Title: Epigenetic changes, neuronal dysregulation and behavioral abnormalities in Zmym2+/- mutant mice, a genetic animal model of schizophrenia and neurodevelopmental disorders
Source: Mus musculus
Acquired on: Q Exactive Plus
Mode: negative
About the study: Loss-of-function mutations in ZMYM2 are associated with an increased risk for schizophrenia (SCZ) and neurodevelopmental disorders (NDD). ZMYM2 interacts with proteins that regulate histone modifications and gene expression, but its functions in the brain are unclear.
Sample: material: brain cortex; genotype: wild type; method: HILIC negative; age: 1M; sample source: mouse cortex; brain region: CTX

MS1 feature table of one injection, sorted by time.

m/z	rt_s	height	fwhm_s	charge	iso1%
217.033	257	7.7e5	5	1	10
381.085	257	2.1e5	6	-	-
321.019	257	1.3e5	4	-	-
137.034	257	1.5e6	4	-	-
239.015	257	1.7e5	5	-	-
87.009	258	1.3e6	2	1	5
94.981	258	5.6e5	3	-	-
295.054	258	3.0e5	4	-	-
390.102	258	1.6e5	8	-	-
222.012	258	1.5e5	8	-	-
135.037	258	3.4e5	6	-	-
73.030	258	2.9e5	6	-	-
135.013	258	1.8e5	7	-	-
135.132	258	1.5e5	6	-	-
135.048	258	1.4e5	7	-	-
95.997	259	2.3e5	16	-	-
124.999	259	1.4e6	2	-	-
87.009	259	1.3e6	3	-	-
221.011	259	4.3e5	9	-	-
201.997	259	2.5e5	9	-	-
128.010	260	2.1e5	4	-	-
97.988	260	4.9e5	2	-	-
131.083	260	3.6e5	2	-	-
109.041	260	1.4e5	5	-	-
136.937	261	1.3e5	2	-	-
76.970	261	8.0e5	7	-	-
94.981	261	5.8e5	2	-	-
170.046	261	4.0e5	9	-	-
416.271	261	1.3e5	11	-	-
142.999	261	2.6e5	3	-	-
169.012	261	1.9e5	7	-	-
119.035	261	1.5e5	7	-	-
111.020	262	4.6e5	5	-	-
290.089	262	1.6e5	6	-	-
124.999	262	1.3e6	2	-	-
99.006	262	3.1e5	7	-	-
188.971	262	2.5e5	11	-	-
142.999	262	3.8e5	1	-	-
124.007	262	3.0e5	3	-	-
73.030	262	2.6e5	5	-	-
